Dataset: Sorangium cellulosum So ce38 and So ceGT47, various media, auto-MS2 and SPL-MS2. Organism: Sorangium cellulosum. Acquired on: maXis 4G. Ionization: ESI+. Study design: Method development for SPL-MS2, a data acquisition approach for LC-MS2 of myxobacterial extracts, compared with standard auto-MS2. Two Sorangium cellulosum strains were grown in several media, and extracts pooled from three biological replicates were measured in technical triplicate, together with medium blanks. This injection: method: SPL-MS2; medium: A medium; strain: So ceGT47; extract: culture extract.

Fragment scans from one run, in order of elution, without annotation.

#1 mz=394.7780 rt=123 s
top at m/z 185.1653,226.1187.
high at m/z 175.1189,198.1245,240.1343,258.1083,286.1873,303.2141,327.1631,345.1392,355.1609,379.6933.
mid at m/z 195.1125,213.0870,213.1606,230.1122,243.1831,302.6682,309.1178,323.1727,323.8424,327.1290,328.1122,329.6784,379.1995,380.1949.

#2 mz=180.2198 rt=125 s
top at m/z 180.1028.

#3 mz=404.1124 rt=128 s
top at m/z 226.1192,402.2092.
high at m/z 175.1189,185.1649,198.1223,216.0973,300.8248,309.1185,333.1773,338.1806,355.1606,384.6913,393.6958,394.8935,395.2280.
mid at m/z 227.1215,327.1298,372.6883,373.1845,394.1981.

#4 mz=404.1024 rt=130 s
top at m/z 402.2089.
high at m/z 185.1656,198.1241,226.1180,345.1397,355.1629,393.6959.
mid at m/z 175.1193,251.1125,297.1682,327.1309,337.2157,384.6897,390.2102,394.8928.

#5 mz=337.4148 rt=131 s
top at m/z 261.1555.
high at m/z 173.1292.
mid at m/z 183.1132,185.1652,201.1243,228.1701,244.1286,262.1604.
low at m/z 174.1317,186.1261,227.1056,243.1483,254.1857,263.1593,267.1818,271.1383,282.1816,311.2079,329.2175.

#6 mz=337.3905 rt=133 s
top at m/z 261.1566.
high at m/z 173.1300.
mid at m/z 185.1650,201.1242,228.1701,244.1292,262.1599,282.1807,327.9482.
low at m/z 168.1128,213.1601,256.8207,293.1883,306.1660,310.1743,313.1886,318.1980,323.8388,326.1874,328.1999.

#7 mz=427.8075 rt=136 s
top at m/z 185.1662,226.1189,355.1627,403.8950,404.2296,418.2390.
high at m/z 198.1240,246.1559,309.1765,324.8391,327.1292,356.8570,357.1920,368.2040,373.6991,385.2298,402.2098,418.9040,420.2082,420.7163.

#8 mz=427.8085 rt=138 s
top at m/z 226.1185,356.8569.
high at m/z 185.1653,309.1757,327.1294,342.2148,355.1608,357.1902,368.2004,373.6978,402.2102,403.8930,420.2087.
mid at m/z 198.1233,230.1134,325.1777,351.7032,394.1958,404.2301.

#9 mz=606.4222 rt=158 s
top at m/z 557.3085.
high at m/z 557.8096,597.7684.
mid at m/z 360.1960,380.1931,400.2658,409.8921,426.2460,473.9055,474.2393,475.2419,475.2761,504.7384,513.2739,521.7883,524.1964,527.2955,548.7964,558.3116,562.2596,570.7652,587.3275.
low at m/z 289.8378,345.1978,357.2215,358.2253,383.2113,405.7271,407.8858,451.2608,474.9360,522.2911,543.3127,549.7419,563.2563,598.2714.

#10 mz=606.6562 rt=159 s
top at m/z 557.3087.
high at m/z 557.8105.
mid at m/z 360.2000,396.2028,400.2683,406.2310,456.2592,474.2415,513.2782,521.7905,524.1937,527.2966,548.3024,548.7999,558.3106,561.7616,562.2537,597.7709,598.2688.
low at m/z 344.9458,357.2225,404.8718,405.9780,409.8868,426.2436,451.2574,465.2697,499.2939,504.7390,505.2451,522.2832,541.2307,547.7570,549.7369,558.8098,587.3249.

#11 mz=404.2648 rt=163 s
top at m/z 213.0159.
mid at m/z 316.1622,346.8848,347.1873,347.6912.
low at m/z 195.0055,214.0200,269.0768,279.1402,310.8468,314.1617,323.1929,363.1979,369.1898,371.2074,376.2136,383.7116,385.2294,395.7454.

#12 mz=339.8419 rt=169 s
top at m/z 303.1452.
high at m/z 320.1717.
mid at m/z 185.1044,261.1225,304.1479.
low at m/z 244.0970,262.1248,286.1184.
